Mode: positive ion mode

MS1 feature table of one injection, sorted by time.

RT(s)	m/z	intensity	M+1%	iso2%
358	610.189	3.6e1	-	-
358	369.117	9.9e1	-	-
361	325.105	6.6e1	-	-
361	355.117	4.1e1	25	-
361	141.960	7.3e1	-	-
363	610.196	3.3e1	-	-
364	102.016	5.3e1	-	-
365	575.170	5.5e1	-	-
366	543.201	6.4e1	-	-
367	154.994	3.9e1	-	-
369	813.232	5.4e1	-	-
369	517.160	1.3e2	-	-
369	808.282	7.4e1	-	-
370	823.312	4.1e1	-	-
370	207.066	3.3e1	-	-
370	169.980	3.2e1	-	-
371	186.958	9.1e1	-	-
373	102.014	4.5e1	-	-
373	154.993	3.7e1	-	-
374	158.006	1.1e2	-	-
374	575.163	9.7e1	40	-
377	128.953	8.4e1	-	-
377	141.962	8.1e1	15	-
379	677.265	4.6e1	49	-
381	525.186	7.6e1	27	-
381	596.100	4.1e1	-	-
381	111.986	4.4e1	-	-
381	182.975	3.7e1	-	-
381	154.992	3.7e1	-	-
382	159.966	3.5e1	-	-
384	693.252	3.2e1	-	-
387	369.113	1.0e2	-	-
389	143.038	3.2e1	-	-
392	169.978	3.4e1	-	-
396	143.042	3.5e1	-	-
399	647.249	4.3e1	48	-
399	154.994	3.7e1	-	-
401	454.189	3.3e1	-	-
405	143.040	3.2e1	-	-
405	154.992	4.8e1	-	-
405	159.966	3.2e1	-	-
413	186.959	1.0e2	-	-
413	154.989	4.7e1	-	-
418	111.985	4.2e1	-	-
422	154.991	5.0e1	-	-
423	143.042	3.4e1	-	-
425	158.004	1.2e2	-	-
425	159.968	3.2e1	-	-
426	130.010	8.5e1	-	-
431	169.980	3.3e1	-	-
437	226.182	3.3e1	-	-
438	226.177	3.3e1	-	-
440	102.016	5.4e1	-	-
442	154.989	4.9e1	-	-
443	143.040	3.2e1	-	-
444	111.984	3.9e1	-	-
446	182.978	4.6e1	-	-
448	130.968	1.2e2	-	-
450	169.982	3.2e1	-	-
450	154.993	4.0e1	-	-
454	128.953	9.5e1	-	-
462	182.977	4.1e1	-	-
462	159.967	3.4e1	-	-
467	169.979	3.6e1	-	-
468	111.986	4.0e1	-	-
470	102.015	5.9e1	-	-
471	159.967	3.4e1	-	-
473	186.958	1.1e2	-	-
474	182.983	3.6e1	-	-
476	169.983	3.2e1	-	-
477	169.980	3.4e1	-	-
478	482.212	8.6e1	-	-
478	335.060	4.1e1	-	-
479	317.049	3.3e1	-	-
481	154.992	5.2e1	-	-
483	518.093	3.5e1	-	-
484	111.984	4.5e1	-	-
485	141.961	8.2e1	-	-
487	518.101	3.5e1	-	-
487	154.990	5.1e1	-	-
488	171.994	3.3e1	-	-
490	111.986	3.4e1	-	-
492	482.215	3.7e1	-	-
493	228.197	5.9e1	-	-
495	169.977	3.3e1	-	-
497	182.977	4.2e1	-	-
500	169.982	3.3e1	-	-
502	143.042	3.5e1	-	-
503	102.014	4.9e1	-	-
504	186.958	1.0e2	-	-
507	159.968	3.6e1	-	-
508	387.173	4.1e1	-	-
511	154.985	5.3e1	-	-
512	169.981	3.3e1	-	-
514	156.973	3.3e1	-	-
518	130.010	8.5e1	-	-
520	102.016	4.2e1	-	-
522	156.971	3.2e1	-	-
523	154.991	5.0e1	-	-
525	102.013	3.8e1	-	-
